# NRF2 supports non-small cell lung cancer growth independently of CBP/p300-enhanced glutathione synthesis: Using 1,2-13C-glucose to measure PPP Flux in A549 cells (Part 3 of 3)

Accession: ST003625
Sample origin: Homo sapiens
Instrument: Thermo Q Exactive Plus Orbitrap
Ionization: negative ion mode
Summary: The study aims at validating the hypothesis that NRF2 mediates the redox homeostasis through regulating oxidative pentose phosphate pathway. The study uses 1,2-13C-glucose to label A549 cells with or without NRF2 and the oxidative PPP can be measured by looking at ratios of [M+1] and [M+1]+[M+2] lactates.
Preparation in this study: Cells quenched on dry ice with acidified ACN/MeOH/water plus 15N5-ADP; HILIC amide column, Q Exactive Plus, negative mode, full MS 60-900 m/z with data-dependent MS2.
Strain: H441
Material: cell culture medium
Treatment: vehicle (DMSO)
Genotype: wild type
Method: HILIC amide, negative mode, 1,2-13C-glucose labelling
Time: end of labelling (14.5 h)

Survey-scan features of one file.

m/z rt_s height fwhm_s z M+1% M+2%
137.026 464 1.1e5 5 - - -
109.941 464 8.2e4 2 - - -
76.969 465 1.6e5 3 - - -
155.062 465 1.2e5 7 - - -
169.876 465 9.2e4 3 - - -
172.949 465 8.5e4 5 - - -
136.990 466 6.2e5 129 - - -
155.007 466 1.4e5 10 - - -
169.876 466 9.8e4 1 - - -
142.019 466 2.8e5 16 - - -
125.899 467 1.8e5 2 - - -
116.933 467 4.7e5 3 - - -
173.030 467 9.1e4 7 - - -
76.969 468 1.7e5 3 - - -
172.965 468 8.9e4 6 - - -
172.883 468 8.7e4 5 - - -
116.886 468 1.4e5 5 - - -
96.975 468 1.4e5 1 - - -
154.938 468 1.3e5 6 - - -
116.923 468 1.2e5 7 - - -
383.317 468 8.5e4 8 - - -
137.026 469 1.3e5 4 - - -
169.876 469 8.9e4 7 - - -
125.899 469 2.4e5 4 - - -
116.887 470 9.8e4 2 - - -
99.924 471 1.8e5 8 - - -
173.030 471 8.4e4 6 - - -
60.031 471 1.4e5 6 - - -
116.968 471 1.3e5 6 - - -
125.899 471 2.0e5 4 - - -
155.063 471 1.3e5 4 - - -
255.196 472 8.1e4 1 - - -
116.923 472 1.3e5 6 - - -
172.949 472 9.5e4 5 - - -
125.899 473 2.3e5 4 - - -
116.933 473 4.6e5 5 - - -
154.994 473 1.9e5 62 - - -
137.939 474 8.3e5 7 - - -
172.964 474 8.7e4 1 - - -
154.938 474 1.3e5 5 - - -
116.923 475 1.1e5 7 - - -
137.026 475 9.9e4 4 - - -
169.876 475 9.8e4 3 - - -
60.001 475 1.6e5 5 - - -
61.019 475 1.5e5 2 - - -
154.940 476 9.1e4 1 - - -
116.968 477 1.4e5 4 - - -
116.933 477 5.3e5 4 - - -
116.923 477 1.3e5 3 - - -
155.063 477 1.2e5 4 - - -
